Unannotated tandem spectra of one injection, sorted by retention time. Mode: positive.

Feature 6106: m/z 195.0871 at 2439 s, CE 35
peaks <- data.frame(mzs = c(88.9861, 133.0487, 138.0805, 150.8896, 153.8752, 177.0062),
  intensities = c(5.0, 5.2, 100.0, 3.1, 5.0, 7.1))

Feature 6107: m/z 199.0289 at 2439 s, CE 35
peaks <- data.frame(mzs = c(82.9208, 96.9928, 99.8960, 109.1487, 111.1411, 121.0661, 124.8643, 139.0315, 157.9463, 180.9234),
  intensities = c(4.7, 15.5, 7.0, 4.1, 4.8, 5.3, 3.3, 7.2, 100.0, 24.8))

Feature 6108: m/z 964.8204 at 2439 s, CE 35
peaks <- data.frame(mzs = c(706.2953, 796.9835, 905.7542, 917.8107, 928.6066, 946.6970),
  intensities = c(51.5, 75.2, 100.0, 98.2, 92.7, 37.8))

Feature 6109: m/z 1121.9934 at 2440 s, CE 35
peaks <- data.frame(mzs = c(665.9683, 758.0817, 759.0745, 778.0030, 790.1429, 878.0670, 879.1918, 890.0253, 891.1501, 970.0278, 990.1184, 991.2103, 1090.1365),
  intensities = c(8.6, 3.9, 5.2, 15.4, 10.5, 17.5, 4.4, 33.9, 8.5, 5.2, 100.0, 16.1, 6.5))

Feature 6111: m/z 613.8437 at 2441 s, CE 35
peaks <- data.frame(mzs = c(560.9385, 572.9651, 578.2124, 589.7441, 594.8842, 596.1797),
  intensities = c(14.8, 15.6, 21.6, 9.6, 18.2, 100.0))

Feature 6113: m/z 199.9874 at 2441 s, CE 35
peaks <- data.frame(mzs = c(158.8456, 182.0038),
  intensities = c(100.0, 3.1))

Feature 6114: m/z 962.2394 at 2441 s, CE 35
peaks <- data.frame(mzs = c(518.1876, 892.5634, 926.7902, 944.5406),
  intensities = c(56.4, 32.7, 30.3, 100.0))

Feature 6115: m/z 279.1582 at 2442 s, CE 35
peaks <- data.frame(mzs = c(149.1143, 166.8225, 204.8700, 236.9472, 261.0214, 261.8488),
  intensities = c(13.7, 5.5, 100.0, 3.4, 16.9, 3.3))

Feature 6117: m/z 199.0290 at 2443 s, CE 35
peaks <- data.frame(mzs = c(81.0847, 82.9774, 83.9152, 86.0216, 93.8560, 96.0149, 97.1352, 98.0911, 99.9721, 120.8588, 122.0568, 158.0068, 181.1266),
  intensities = c(15.9, 7.9, 6.4, 6.6, 6.8, 3.3, 15.2, 11.5, 5.1, 6.8, 5.6, 100.0, 4.6))

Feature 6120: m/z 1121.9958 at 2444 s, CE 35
peaks <- data.frame(mzs = c(566.4891, 585.2289, 666.3752, 777.7849, 790.6118, 878.2407, 890.2217, 891.3658, 990.0771, 991.2279, 1100.6951),
  intensities = c(7.9, 9.0, 3.3, 17.2, 10.3, 9.6, 70.2, 16.5, 100.0, 19.7, 7.0))

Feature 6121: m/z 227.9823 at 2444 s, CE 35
peaks <- data.frame(mzs = c(168.9121, 171.0986, 186.9283, 209.0730, 210.2041),
  intensities = c(4.6, 3.0, 100.0, 4.1, 3.9))

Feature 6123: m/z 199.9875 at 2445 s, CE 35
peaks <- data.frame(mzs = c(158.0908, 158.8821, 176.9577, 182.0169, 191.1457),
  intensities = c(8.4, 100.0, 3.9, 4.3, 4.1))

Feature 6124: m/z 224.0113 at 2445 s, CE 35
peaks <- data.frame(mzs = c(182.9331, 200.8598, 207.1720, 208.0930),
  intensities = c(100.0, 3.9, 25.6, 3.2))

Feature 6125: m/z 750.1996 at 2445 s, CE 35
peaks <- data.frame(mzs = c(500.2684, 601.5438, 605.8201, 628.6938, 643.6815, 657.8952, 660.6418, 706.6121, 725.3358, 729.5179, 731.2786),
  intensities = c(87.2, 18.0, 11.7, 12.6, 49.7, 26.3, 39.1, 7.2, 39.4, 67.4, 100.0))

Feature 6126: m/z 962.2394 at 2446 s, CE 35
peaks <- data.frame(mzs = c(815.8817),
  intensities = c(100.0))

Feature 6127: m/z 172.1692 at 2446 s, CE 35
peaks <- data.frame(mzs = c(110.9374, 128.1080, 153.9762, 155.2039),
  intensities = c(97.9, 17.0, 100.0, 49.3))

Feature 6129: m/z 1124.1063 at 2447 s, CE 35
peaks <- data.frame(mzs = c(416.0629, 446.2759, 545.6180, 667.9781, 879.7661, 880.3856, 992.1816),
  intensities = c(33.7, 45.6, 13.7, 12.7, 30.1, 26.6, 100.0))

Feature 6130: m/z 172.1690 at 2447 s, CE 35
peaks <- data.frame(mzs = c(89.9359, 130.0459, 130.8537, 148.8949, 154.0415),
  intensities = c(15.9, 11.6, 100.0, 8.7, 49.4))

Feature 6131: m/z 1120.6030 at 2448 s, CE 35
peaks <- data.frame(mzs = c(646.1027, 879.4480, 984.8549),
  intensities = c(86.5, 17.8, 100.0))

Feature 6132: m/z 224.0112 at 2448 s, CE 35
peaks <- data.frame(mzs = c(159.7479, 182.9612, 207.0301, 207.7024),
  intensities = c(3.2, 100.0, 43.3, 3.1))

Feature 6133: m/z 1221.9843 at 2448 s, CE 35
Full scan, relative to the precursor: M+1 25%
peaks <- data.frame(mzs = c(666.2565, 763.1078, 779.2350, 846.1168, 858.4275, 879.1703, 890.4767, 978.0736, 978.9348, 980.2670, 990.0066, 991.1281, 999.1521, 1069.7590, 1090.0525, 1090.8560),
  intensities = c(19.9, 8.9, 8.4, 7.1, 6.1, 6.3, 8.1, 24.7, 13.1, 4.8, 62.9, 11.3, 8.9, 11.2, 100.0, 3.1))

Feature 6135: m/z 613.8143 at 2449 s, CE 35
peaks <- data.frame(mzs = c(479.4980, 483.0525, 534.6793, 566.9775, 567.9541, 588.2745, 590.0976, 595.7924),
  intensities = c(41.5, 56.1, 12.3, 9.4, 61.0, 39.3, 25.4, 100.0))

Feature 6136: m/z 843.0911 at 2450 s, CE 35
peaks <- data.frame(mzs = c(684.7489, 723.2783, 800.4893, 806.9416, 816.5341, 821.9786, 824.4839, 831.7204),
  intensities = c(20.2, 28.3, 48.6, 100.0, 81.7, 43.9, 50.0, 95.6))

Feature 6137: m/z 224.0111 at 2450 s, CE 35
peaks <- data.frame(mzs = c(177.8121, 182.9897, 203.0883, 207.1253, 208.2542),
  intensities = c(4.1, 100.0, 11.0, 18.4, 5.4))

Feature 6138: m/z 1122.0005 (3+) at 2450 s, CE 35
peaks <- data.frame(mzs = c(990.0095, 1854.6224, 1873.6013, 1875.9388, 1877.7719, 1879.0535, 1888.5739, 1906.7992, 1908.5795, 1916.4254, 1930.3181, 1947.3529, 1948.3202, 1953.3694, 1962.8572, 1964.3904, 1982.2579, 1984.0524, 1985.6511, 1991.9006, 1998.3199, 1999.5775),
  intensities = c(15.0, 38.9, 14.0, 29.8, 17.5, 15.9, 41.6, 15.5, 27.6, 12.3, 28.6, 59.6, 100.0, 17.0, 29.0, 96.7, 49.3, 35.6, 95.8, 15.4, 48.3, 24.5))

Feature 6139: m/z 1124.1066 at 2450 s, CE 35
peaks <- data.frame(mzs = c(992.0239, 1076.0447),
  intensities = c(85.4, 100.0))

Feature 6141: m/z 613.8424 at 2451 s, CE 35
peaks <- data.frame(mzs = c(540.2043, 594.9355),
  intensities = c(14.7, 100.0))

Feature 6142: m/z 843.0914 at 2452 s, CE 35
peaks <- data.frame(mzs = c(559.4598, 730.4285, 775.1694, 806.2136, 816.6201, 834.4930),
  intensities = c(84.3, 19.9, 69.8, 43.4, 86.3, 100.0))

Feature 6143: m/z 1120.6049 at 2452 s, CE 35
peaks <- data.frame(mzs = c(666.0495, 816.2960),
  intensities = c(56.2, 100.0))

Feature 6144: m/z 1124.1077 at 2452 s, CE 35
peaks <- data.frame(mzs = c(990.8923, 993.5706),
  intensities = c(79.1, 100.0))

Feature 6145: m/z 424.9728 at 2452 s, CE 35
peaks <- data.frame(mzs = c(365.5038, 381.6749, 406.6909),
  intensities = c(100.0, 35.2, 23.9))

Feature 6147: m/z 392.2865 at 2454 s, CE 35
peaks <- data.frame(mzs = c(149.0536, 150.0867, 166.8441, 255.1382, 279.0217, 279.9900, 304.0451, 345.8673, 371.2631, 374.0652, 375.2773),
  intensities = c(100.0, 13.6, 24.8, 11.7, 10.8, 22.9, 7.5, 3.9, 47.9, 8.9, 35.4))

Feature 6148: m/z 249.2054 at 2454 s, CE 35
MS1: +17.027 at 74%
peaks <- data.frame(mzs = c(100.8925, 114.8492, 116.8819, 172.8744, 175.0420, 231.0923),
  intensities = c(4.3, 27.4, 11.2, 100.0, 14.9, 11.3))

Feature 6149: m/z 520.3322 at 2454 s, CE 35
peaks <- data.frame(mzs = c(485.3514, 503.3086),
  intensities = c(3.6, 100.0))

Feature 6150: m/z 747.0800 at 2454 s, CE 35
peaks <- data.frame(mzs = c(584.7183, 601.3050, 733.2698),
  intensities = c(100.0, 30.2, 68.7))

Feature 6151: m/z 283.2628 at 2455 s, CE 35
peaks <- data.frame(mzs = c(80.8932, 93.0047, 94.9070, 121.0624, 136.8705, 143.0604, 149.1045, 165.1275, 177.1387, 207.1701, 210.0772, 212.9804, 240.8983, 241.8871, 247.0312, 248.2463, 253.2873, 265.2261),
  intensities = c(10.4, 13.1, 13.8, 18.8, 25.5, 8.8, 18.8, 10.4, 4.7, 4.6, 6.5, 11.4, 20.0, 11.7, 53.3, 22.5, 5.3, 100.0))

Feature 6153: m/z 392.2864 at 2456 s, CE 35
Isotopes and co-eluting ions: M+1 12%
peaks <- data.frame(mzs = c(148.9809, 150.0796, 166.9229, 259.9304, 279.1566, 280.0510, 357.0821),
  intensities = c(97.7, 29.6, 62.9, 30.8, 100.0, 10.7, 34.8))

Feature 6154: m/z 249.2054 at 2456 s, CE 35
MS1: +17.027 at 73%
peaks <- data.frame(mzs = c(97.0845, 151.1230, 172.8329, 221.2549, 230.9381),
  intensities = c(7.4, 3.9, 100.0, 11.4, 32.4))

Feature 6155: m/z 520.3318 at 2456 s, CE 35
peaks <- data.frame(mzs = c(264.8727, 283.3099, 353.0339, 433.4611, 459.3491, 503.1680),
  intensities = c(3.6, 9.6, 3.1, 11.1, 6.4, 100.0))

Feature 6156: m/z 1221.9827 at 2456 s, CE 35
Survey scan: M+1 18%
peaks <- data.frame(mzs = c(654.8372, 666.2219, 758.2719, 766.0315, 778.0248, 858.4213, 865.9558, 878.1505, 879.1788, 890.1417, 953.3940, 977.9312, 978.8607, 990.0260, 991.1376, 1090.0680, 1091.1387, 1094.6188),
  intensities = c(3.1, 7.6, 5.6, 5.9, 5.9, 8.0, 6.0, 36.5, 5.5, 9.4, 3.2, 13.2, 8.7, 45.9, 12.2, 100.0, 29.0, 5.0))

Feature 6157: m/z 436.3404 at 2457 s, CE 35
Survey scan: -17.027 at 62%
peaks <- data.frame(mzs = c(156.8600, 161.1276, 391.2353, 394.8480, 417.9985),
  intensities = c(3.4, 7.6, 100.0, 5.7, 12.9))

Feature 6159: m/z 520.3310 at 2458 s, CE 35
peaks <- data.frame(mzs = c(489.2080, 503.4490),
  intensities = c(4.0, 100.0))

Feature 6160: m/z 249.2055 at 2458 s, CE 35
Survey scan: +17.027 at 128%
peaks <- data.frame(mzs = c(100.9267, 116.9849, 153.1664, 156.1756, 173.0264, 192.8965, 221.1335, 231.0125),
  intensities = c(3.9, 12.6, 3.9, 4.4, 100.0, 7.8, 5.3, 12.4))

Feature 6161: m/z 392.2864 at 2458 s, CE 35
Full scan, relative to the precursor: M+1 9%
peaks <- data.frame(mzs = c(148.9447, 150.0233, 209.1480, 261.2496, 351.0969, 369.1010),
  intensities = c(100.0, 42.9, 7.8, 10.5, 6.7, 8.4))

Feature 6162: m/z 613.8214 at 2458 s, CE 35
peaks <- data.frame(mzs = c(438.8239, 473.4070),
  intensities = c(100.0, 46.3))

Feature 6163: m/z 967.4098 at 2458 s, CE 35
peaks <- data.frame(mzs = c(417.4606, 617.0598),
  intensities = c(100.0, 56.7))

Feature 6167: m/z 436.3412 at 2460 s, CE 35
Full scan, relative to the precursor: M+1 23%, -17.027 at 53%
peaks <- data.frame(mzs = c(149.0123, 157.0865, 276.8358, 322.1247, 376.3942, 386.9531, 391.0466, 427.0131),
  intensities = c(3.2, 3.7, 7.2, 4.9, 3.7, 24.8, 100.0, 27.7))

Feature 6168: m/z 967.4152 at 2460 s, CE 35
peaks <- data.frame(mzs = c(942.0361, 948.6702),
  intensities = c(16.0, 100.0))

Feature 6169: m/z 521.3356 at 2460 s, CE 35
peaks <- data.frame(mzs = c(236.2233, 477.0853, 486.2120, 504.3442),
  intensities = c(3.2, 4.3, 3.2, 100.0))

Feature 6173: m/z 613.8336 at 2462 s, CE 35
peaks <- data.frame(mzs = c(514.0732, 577.8614, 584.5027),
  intensities = c(8.7, 21.8, 100.0))

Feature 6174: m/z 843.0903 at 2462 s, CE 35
peaks <- data.frame(mzs = c(319.7396, 673.0730, 714.4936, 769.6304, 834.3607),
  intensities = c(58.5, 98.4, 18.9, 12.3, 100.0))

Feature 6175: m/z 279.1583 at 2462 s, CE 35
peaks <- data.frame(mzs = c(129.0091, 148.9839, 167.0262, 201.9846, 203.1818, 204.9284, 243.9720, 261.2603, 262.1527),
  intensities = c(4.2, 16.4, 6.6, 3.5, 5.5, 100.0, 4.8, 10.3, 5.4))

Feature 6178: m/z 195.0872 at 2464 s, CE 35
peaks <- data.frame(mzs = c(88.9759, 137.9435, 153.8230, 167.0612),
  intensities = c(3.1, 100.0, 5.8, 3.4))

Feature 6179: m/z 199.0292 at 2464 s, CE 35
peaks <- data.frame(mzs = c(68.9720, 79.0381, 80.9266, 93.0269, 94.9841, 96.9140, 97.9306, 99.9519, 106.9026, 111.0149, 120.8380, 125.1534, 128.1722, 157.9305, 163.0616, 181.0654),
  intensities = c(4.2, 3.6, 5.4, 5.1, 6.4, 13.5, 4.5, 8.4, 11.3, 8.4, 3.0, 3.3, 5.1, 100.0, 4.4, 25.0))

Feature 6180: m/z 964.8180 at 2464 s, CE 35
peaks <- data.frame(mzs = c(686.3715, 855.6194, 882.3831, 918.6765),
  intensities = c(8.7, 45.0, 100.0, 26.0))

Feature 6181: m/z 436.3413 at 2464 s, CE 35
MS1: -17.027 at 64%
peaks <- data.frame(mzs = c(278.8561, 375.3130, 391.1389, 393.0515, 418.3751, 419.2124),
  intensities = c(4.4, 3.8, 100.0, 3.2, 17.7, 3.4))

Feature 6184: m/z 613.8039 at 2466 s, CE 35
peaks <- data.frame(mzs = c(490.8207, 555.3305, 574.8566, 592.3522),
  intensities = c(31.2, 20.1, 51.2, 100.0))

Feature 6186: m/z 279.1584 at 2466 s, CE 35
peaks <- data.frame(mzs = c(100.9848, 148.9188, 166.9762, 182.8948, 204.8869, 250.8334),
  intensities = c(3.0, 13.2, 16.3, 3.3, 100.0, 4.1))

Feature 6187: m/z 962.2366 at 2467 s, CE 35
peaks <- data.frame(mzs = c(795.1427, 917.6114),
  intensities = c(100.0, 50.3))

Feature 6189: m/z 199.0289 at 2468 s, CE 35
peaks <- data.frame(mzs = c(69.0562, 80.9575, 83.0055, 96.9964, 106.9915, 110.8908, 121.1384, 128.0521, 139.0535, 157.9282, 162.9004, 175.7962, 180.9238),
  intensities = c(4.9, 6.3, 7.6, 6.3, 10.2, 15.1, 10.8, 7.7, 3.3, 100.0, 3.7, 3.5, 14.7))

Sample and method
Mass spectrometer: LTQ-FT (Thermo Fisher Scientific)
This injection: a blank or control run
Dataset: Untargeted metabolome analysis of foods using LC-MS (1)
